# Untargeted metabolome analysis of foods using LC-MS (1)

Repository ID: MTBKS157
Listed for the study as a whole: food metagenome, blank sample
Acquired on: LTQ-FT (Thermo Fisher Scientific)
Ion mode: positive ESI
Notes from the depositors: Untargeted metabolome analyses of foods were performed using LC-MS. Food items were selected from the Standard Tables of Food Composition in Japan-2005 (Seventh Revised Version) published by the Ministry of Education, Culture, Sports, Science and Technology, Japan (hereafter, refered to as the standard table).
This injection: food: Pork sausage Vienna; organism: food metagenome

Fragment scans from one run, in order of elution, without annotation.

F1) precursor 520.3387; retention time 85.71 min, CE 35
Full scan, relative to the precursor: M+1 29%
# large (over 50%)
184.0188, 502.4396, 503.4551
# medium (10 to 50%)
185.0993

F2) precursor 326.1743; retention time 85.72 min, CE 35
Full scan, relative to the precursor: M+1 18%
# large (over 50%)
227.0818, 255.1373
# medium (10 to 50%)
165.1038, 204.0820, 237.0518
# small (up to 10%)
97.9957, 130.8814, 134.9910, 161.0932, 173.1208, 187.1844, 197.1762, 199.0660, 207.1653, 213.0248, 225.2075, 229.1655, 239.0302, 257.1732, 284.0890

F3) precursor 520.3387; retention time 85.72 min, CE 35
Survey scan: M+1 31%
# large (over 50%)
184.0956, 502.4277
# medium (10 to 50%)
503.5086
# small (up to 10%)
185.0968

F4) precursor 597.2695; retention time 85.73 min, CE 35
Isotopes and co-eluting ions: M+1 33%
# large (over 50%)
579.3399, 582.3250
# medium (10 to 50%)
565.3100, 566.3716, 580.3872, 583.3661
# small (up to 10%)
402.3618, 429.2670, 510.3759, 520.4079, 523.3592, 524.5063, 537.3255, 548.2999, 562.3514, 567.4672, 584.4508

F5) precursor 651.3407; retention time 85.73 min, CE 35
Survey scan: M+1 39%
# large (over 50%)
326.2727, 327.2399
# medium (10 to 50%)
328.3469, 635.5104
# small (up to 10%)
227.0748, 229.1424, 535.2927, 540.5204, 552.6010, 568.0612, 592.4227, 593.4807, 616.4070, 621.6592, 625.6465, 638.5991

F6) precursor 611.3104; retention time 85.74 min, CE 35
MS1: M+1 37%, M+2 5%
# large (over 50%)
286.2194, 326.2543
# medium (10 to 50%)
476.4243, 498.2471, 526.2390, 565.9377, 593.4230
# small (up to 10%)
197.2259, 201.0489, 255.2646, 271.9992, 287.2243, 312.1025, 315.1105, 328.3575, 333.2460, 349.3008, 355.9975, 404.2516, 430.1766, 480.4871, 481.8730, 497.4774, 517.1964, 540.3266, 551.8205, 580.5782, 592.3244

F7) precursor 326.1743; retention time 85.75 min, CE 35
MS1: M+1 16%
# large (over 50%)
227.0653, 255.1678
# medium (10 to 50%)
165.0431, 204.0565
# small (up to 10%)
97.9468, 131.0146, 134.9102, 148.9764, 160.9510, 164.0820, 187.0332, 197.0873, 199.0720, 213.1355, 225.1872, 229.2213, 237.0833, 257.0524, 284.0974

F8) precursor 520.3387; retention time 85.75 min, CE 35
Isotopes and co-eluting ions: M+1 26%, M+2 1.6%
# large (over 50%)
183.9598, 502.4202, 503.4232
# small (up to 10%)
185.0758

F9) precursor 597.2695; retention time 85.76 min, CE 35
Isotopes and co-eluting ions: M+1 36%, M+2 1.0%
# large (over 50%)
579.3716, 582.3094
# medium (10 to 50%)
565.3306, 566.3900, 580.3791, 583.3626
# small (up to 10%)
402.3766, 403.3719, 520.4077, 523.3652, 524.3671, 537.3845, 538.4359, 547.4081, 548.4039, 562.3489, 567.3576, 584.3253

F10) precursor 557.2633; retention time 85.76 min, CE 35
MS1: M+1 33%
# large (over 50%)
472.1901, 473.2454, 486.2248
# medium (10 to 50%)
487.3160
# small (up to 10%)
401.2025, 402.2534, 445.0887, 476.4535, 482.9907

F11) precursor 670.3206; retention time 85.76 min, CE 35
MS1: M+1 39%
# large (over 50%)
557.1848
# medium (10 to 50%)
472.2744

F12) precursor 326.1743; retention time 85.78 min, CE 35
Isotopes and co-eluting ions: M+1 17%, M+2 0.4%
# large (over 50%)
227.0527, 255.0932
# medium (10 to 50%)
97.9537, 165.1032, 204.1837
# small (up to 10%)
126.1287, 135.0514, 149.1629, 160.9416, 186.9441, 197.1364, 213.0791, 225.2213, 229.1268, 237.2244, 239.0219, 257.1803, 284.0594

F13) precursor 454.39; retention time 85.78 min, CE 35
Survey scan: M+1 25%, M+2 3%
# large (over 50%)
436.1752
# medium (10 to 50%)
269.1304, 275.2550, 283.2483, 293.3571, 297.1990, 311.2262, 313.3557, 325.2735, 395.3114
# small (up to 10%)
135.1038, 156.9958, 167.1299, 181.1696, 195.1719, 209.1297, 227.0858, 237.1649, 241.1013, 255.0373, 339.1992, 353.2682, 393.1370

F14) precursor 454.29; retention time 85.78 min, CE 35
# large (over 50%)
436.2445
# medium (10 to 50%)
275.2682, 283.1633, 297.2382, 313.3495
# small (up to 10%)
156.9033, 163.0966, 167.1102, 180.9080, 191.1786, 195.2136, 205.1040, 209.2453, 219.2185, 227.1620, 241.1021, 255.0823, 269.1454, 311.3472, 325.2650, 339.3291, 353.2571, 393.2009, 395.2837

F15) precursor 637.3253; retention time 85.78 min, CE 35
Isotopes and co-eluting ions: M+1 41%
# large (over 50%)
312.1505, 326.1809
# medium (10 to 50%)
227.0978
# small (up to 10%)
197.1253, 619.0338

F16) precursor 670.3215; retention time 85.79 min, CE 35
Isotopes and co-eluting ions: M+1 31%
# large (over 50%)
557.2985
# medium (10 to 50%)
472.2525, 556.6806
# small (up to 10%)
486.3203, 652.1262

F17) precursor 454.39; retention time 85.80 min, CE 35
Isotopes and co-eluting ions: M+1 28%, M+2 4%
# large (over 50%)
436.1936
# medium (10 to 50%)
269.1984, 283.2273, 293.2661, 297.1823, 313.2729, 395.1703
# small (up to 10%)
156.9100, 181.0035, 191.1039, 199.0743, 205.0891, 209.2303, 223.1314, 227.0440, 241.1454, 255.1437, 311.3062, 325.2658, 339.3003, 393.2284

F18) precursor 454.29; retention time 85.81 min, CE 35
# large (over 50%)
436.2270
# medium (10 to 50%)
269.1056, 275.3222, 297.1964, 311.3325, 313.3785, 325.3512, 395.2934
# small (up to 10%)
139.0592, 153.0861, 157.0175, 163.1865, 167.1270, 177.1972, 181.0283, 227.0995, 241.2533, 251.2966, 255.1324, 283.1741, 339.2968, 353.2009, 393.4213

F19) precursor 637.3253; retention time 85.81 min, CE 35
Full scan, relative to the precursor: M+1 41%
# large (over 50%)
312.2576, 326.1995
# medium (10 to 50%)
552.3127
# small (up to 10%)
196.9812, 218.8344, 226.8071, 230.0791, 457.0192, 464.6963, 518.7840, 619.3504

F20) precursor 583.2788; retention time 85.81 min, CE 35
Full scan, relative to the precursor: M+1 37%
# large (over 50%)
272.2448, 286.1984, 298.2767, 312.2522, 498.3255, 512.3992
# medium (10 to 50%)
201.1111, 227.1056, 399.2269, 427.1982, 470.2364, 484.2571, 565.4899, 568.4090
# small (up to 10%)
199.1824, 209.0259, 343.2681, 390.3135, 402.3457, 435.3916, 461.4691, 495.2653, 511.7625, 522.4489, 523.2344, 564.5500, 566.5309, 567.4328

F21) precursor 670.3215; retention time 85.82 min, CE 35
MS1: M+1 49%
# large (over 50%)
557.3070
# medium (10 to 50%)
472.2641, 556.6915
# small (up to 10%)
486.1763

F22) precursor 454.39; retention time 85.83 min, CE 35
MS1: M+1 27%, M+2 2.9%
# large (over 50%)
436.1654
# medium (10 to 50%)
283.0469, 293.2666, 297.2655, 311.2272, 313.2786, 395.2392
# small (up to 10%)
149.1594, 153.1875, 156.9905, 191.0494, 209.1587, 223.2835, 241.0515, 255.1662, 269.1775, 275.2597, 325.2970, 339.1813, 353.3126, 393.1054

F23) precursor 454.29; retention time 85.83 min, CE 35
# large (over 50%)
436.2001
# medium (10 to 50%)
255.2308, 275.3300, 283.2553, 293.3306, 297.1266, 311.2851, 313.2770, 325.3026, 339.1070, 395.3014
# small (up to 10%)
149.0539, 153.1504, 156.9117, 167.0792, 177.1453, 181.1393, 191.2131, 195.1536, 209.1530, 213.1420, 219.1640, 222.8271, 227.0970, 241.2191, 269.2990, 353.3899, 393.0769

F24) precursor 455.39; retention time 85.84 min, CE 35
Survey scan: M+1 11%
# large (over 50%)
269.2192, 293.3200, 311.2032, 395.2024, 437.1002
# medium (10 to 50%)
157.0522, 191.0724, 195.1268, 209.2401, 223.1461, 227.0077, 241.1475, 255.0558, 275.2178, 276.1810, 283.1341, 294.3262, 297.1927, 298.1667, 325.2387, 339.3465, 353.2885, 396.2648
# small (up to 10%)
167.1368, 270.3096, 284.1861, 312.2724, 326.2979

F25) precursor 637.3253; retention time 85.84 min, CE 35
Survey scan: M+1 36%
# large (over 50%)
312.2298, 326.1987
# medium (10 to 50%)
227.1134
# small (up to 10%)
480.3287, 592.6343, 605.3743, 619.5713

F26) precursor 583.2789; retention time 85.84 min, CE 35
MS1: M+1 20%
# large (over 50%)
272.2101, 286.2235, 298.2396, 312.2444, 498.3133, 512.2767
# medium (10 to 50%)
201.1513, 227.0744, 343.2753, 427.1773, 435.2181, 470.4713, 565.5224, 567.4321, 568.4995
# small (up to 10%)
199.0785, 270.2541, 305.1927, 375.4577, 383.2922, 399.1815, 401.2827, 403.3226, 430.3913, 484.2798, 523.2563, 564.4450, 566.4389

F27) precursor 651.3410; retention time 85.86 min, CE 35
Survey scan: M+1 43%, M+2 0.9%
# large (over 50%)
326.2073

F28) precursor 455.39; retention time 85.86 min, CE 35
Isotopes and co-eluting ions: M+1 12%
# large (over 50%)
395.2550, 437.2142
# medium (10 to 50%)
156.8906, 181.1580, 191.1838, 194.9370, 209.2597, 223.2660, 241.2511, 255.2465, 269.1501, 275.2220, 276.3131, 283.0828, 293.2820, 294.3649, 297.2164, 298.1688, 311.1212, 312.2454, 314.3624, 325.1766, 326.1494, 339.2352, 396.3471
# small (up to 10%)
162.9223, 256.2110, 284.1767

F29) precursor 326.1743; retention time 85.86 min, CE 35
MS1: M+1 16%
# large (over 50%)
227.0809, 228.1866, 255.0885, 256.1992
# medium (10 to 50%)
97.9296, 161.0358, 165.1218, 166.0565, 203.0294, 204.1758, 205.1680, 229.1207, 309.3356
# small (up to 10%)
130.9569, 134.9564, 149.0333, 161.9393, 171.0472, 187.0343, 197.0635, 213.1357, 214.1717, 224.9795, 230.0930, 237.1082, 257.2229, 258.1004, 295.1480

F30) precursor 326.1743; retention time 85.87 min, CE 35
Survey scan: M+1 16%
# large (over 50%)
227.0673, 229.1066, 255.0947
# medium (10 to 50%)
161.0235, 187.0787, 228.0289, 256.1428
# small (up to 10%)
106.9494, 131.0165, 134.8615, 149.0260, 162.8221, 164.8963, 166.0684, 166.9965, 172.9714, 174.8375, 199.0599, 204.2048, 205.1289, 206.2383, 225.2103, 237.1289, 243.1339, 257.1790, 309.3448, 310.2646, 311.0193

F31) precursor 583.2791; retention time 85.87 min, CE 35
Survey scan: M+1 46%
# large (over 50%)
272.1137, 286.2524, 298.0464, 312.2946, 498.3290, 512.2302
# medium (10 to 50%)
201.0320, 227.1546, 399.1042, 427.2706, 470.2981, 480.3176, 484.2388, 564.7672, 565.4833, 567.4578, 568.3731
# small (up to 10%)
315.3601, 343.1127, 344.0861, 385.3462, 390.2617, 402.3372, 435.4030, 461.2044, 509.3217, 523.2556, 566.6088

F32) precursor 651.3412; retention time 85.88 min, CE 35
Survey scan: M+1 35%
# large (over 50%)
326.2023

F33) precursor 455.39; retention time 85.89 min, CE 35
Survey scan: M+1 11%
# large (over 50%)
275.3432, 283.1717, 297.2248, 311.1944, 395.2152, 437.3260
# medium (10 to 50%)
156.9599, 163.1216, 177.1113, 181.1300, 191.2060, 195.0989, 209.1588, 227.0780, 241.2080, 255.0522, 269.0844, 298.2039, 314.2457, 325.2427, 339.2373, 396.3529, 436.4552
# small (up to 10%)
205.0689, 237.1000, 270.1230, 326.1338, 340.2010

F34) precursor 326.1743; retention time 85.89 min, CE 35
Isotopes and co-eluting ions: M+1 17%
# large (over 50%)
227.1506, 228.0780, 255.1372, 256.2076
# medium (10 to 50%)
97.9444, 165.1485, 166.0786, 203.1632, 204.1646, 205.1421, 212.9816, 229.1429, 230.1578, 309.2562
# small (up to 10%)
149.0986, 151.0502, 160.9844, 161.8954, 171.1221, 188.1145, 197.1732, 198.1360, 198.9608, 214.1024, 225.9811, 237.1528, 238.1462, 258.0819

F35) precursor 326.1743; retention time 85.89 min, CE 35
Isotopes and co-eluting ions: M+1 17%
# large (over 50%)
227.0857, 229.1134, 255.1234
# medium (10 to 50%)
160.9721, 187.0571, 199.0762, 206.1501, 309.2019
# small (up to 10%)
130.8403, 135.0059, 149.0391, 157.0296, 165.1508, 166.1712, 167.1539, 173.0432, 197.2158, 203.2106, 204.1820, 213.1610, 225.1575, 228.1650, 237.1650, 256.1803, 257.2011, 258.1319, 310.3446, 313.1826

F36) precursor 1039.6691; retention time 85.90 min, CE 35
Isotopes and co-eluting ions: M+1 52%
# large (over 50%)
520.3561
# medium (10 to 50%)
502.4635, 703.3154
# small (up to 10%)
534.2596, 644.6594, 980.5304

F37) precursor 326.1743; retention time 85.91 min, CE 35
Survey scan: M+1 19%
# large (over 50%)
227.1002, 229.0750, 255.0941
# medium (10 to 50%)
161.0687, 187.1393, 228.1204, 256.1630
# small (up to 10%)
97.9219, 106.9980, 130.9751, 134.9916, 149.0267, 163.0509, 166.0536, 167.1377, 197.0842, 199.0717, 203.0464, 204.0821, 206.1522, 211.1194, 213.1581, 225.1319, 237.1294, 257.0977, 298.1560, 309.1880, 310.2430

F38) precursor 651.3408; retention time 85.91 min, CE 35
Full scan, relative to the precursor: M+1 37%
# large (over 50%)
326.2003
# small (up to 10%)
632.7688

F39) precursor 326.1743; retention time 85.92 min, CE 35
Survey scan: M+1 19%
# large (over 50%)
203.0223, 228.2015, 255.0736, 256.1661, 309.2589
# medium (10 to 50%)
98.0355, 164.9720, 166.1409, 171.1180, 198.1297, 204.1701, 205.0668, 227.1471, 295.1256
# small (up to 10%)
135.0328, 137.1275, 162.0773, 163.1732, 188.1171, 213.1407, 226.0547, 229.1944, 230.2722, 237.2927, 249.0385, 258.1395, 267.0711, 298.2069

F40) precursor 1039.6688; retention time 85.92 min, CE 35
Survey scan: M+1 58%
# large (over 50%)
502.5750, 520.3974
# medium (10 to 50%)
703.5406
# small (up to 10%)
479.9101, 534.0936, 980.5531

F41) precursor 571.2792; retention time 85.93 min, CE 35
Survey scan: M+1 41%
# large (over 50%)
286.1696, 486.2987
# medium (10 to 50%)
201.0944
# small (up to 10%)
251.2461, 303.2659, 338.2136, 401.1929, 444.3552, 458.1705, 468.2006, 516.4198, 517.4358, 552.2537, 553.3405

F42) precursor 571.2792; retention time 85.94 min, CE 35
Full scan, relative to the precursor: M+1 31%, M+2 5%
# large (over 50%)
286.2031, 486.2303
# medium (10 to 50%)
201.1300
# small (up to 10%)
251.2419, 303.2884, 373.3237, 383.0804, 401.1636, 444.2331, 458.2866, 468.1199, 516.3206, 517.4376, 552.2117, 553.4476, 554.2419

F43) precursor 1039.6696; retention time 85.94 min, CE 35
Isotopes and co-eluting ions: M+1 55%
# large (over 50%)
520.3489
# medium (10 to 50%)
502.4889, 703.1181
# small (up to 10%)
534.4554, 644.4745, 703.7679, 980.4688

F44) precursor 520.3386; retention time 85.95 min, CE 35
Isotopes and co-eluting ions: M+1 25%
# large (over 50%)
504.4683
# medium (10 to 50%)
183.9900, 185.0763, 503.5821
# small (up to 10%)
186.0231, 337.3372, 502.4205

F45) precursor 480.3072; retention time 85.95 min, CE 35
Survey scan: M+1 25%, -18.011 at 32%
# large (over 50%)
339.2988
# small (up to 10%)
462.2844

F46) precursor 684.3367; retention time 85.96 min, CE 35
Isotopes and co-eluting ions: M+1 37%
# large (over 50%)
571.2822
# medium (10 to 50%)
486.2894

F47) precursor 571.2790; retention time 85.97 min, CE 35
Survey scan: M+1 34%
# large (over 50%)
286.1952, 486.2718
# medium (10 to 50%)
201.0714, 458.2852
# small (up to 10%)
251.1654, 303.3473, 401.2565, 444.3388, 468.3286, 516.3348, 552.2877, 553.2910

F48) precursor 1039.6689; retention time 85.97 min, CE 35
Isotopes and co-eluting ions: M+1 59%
# large (over 50%)
520.2890
# medium (10 to 50%)
502.4609, 503.4633, 521.4032, 703.3995
# small (up to 10%)
534.4543, 535.4055, 704.3775, 980.9785

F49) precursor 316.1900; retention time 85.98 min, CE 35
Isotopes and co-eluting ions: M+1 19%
# large (over 50%)
213.0712, 231.1443
# medium (10 to 50%)
134.9493, 194.1713, 201.0244
# small (up to 10%)
112.1136, 168.1244, 183.0701, 187.0810, 189.1866, 203.0464, 286.2309

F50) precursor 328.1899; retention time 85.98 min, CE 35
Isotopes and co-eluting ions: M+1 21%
# large (over 50%)
227.0919, 228.0703, 229.1450, 230.0690, 255.0912, 256.1798
# medium (10 to 50%)
130.9024, 134.9493, 161.0481, 162.0721, 187.0964, 188.1538, 199.1921, 207.1130, 237.1711, 297.1835, 301.1494
# small (up to 10%)
107.0619, 148.9816, 167.1773, 168.1220, 173.0974, 197.0080, 200.1677, 206.1719, 226.1752, 238.1550, 311.2026

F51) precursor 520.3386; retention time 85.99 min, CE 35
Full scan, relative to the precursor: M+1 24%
# large (over 50%)
184.0048, 504.4803
# medium (10 to 50%)
185.1122, 186.1549, 503.5673
# small (up to 10%)
337.3256, 502.4060
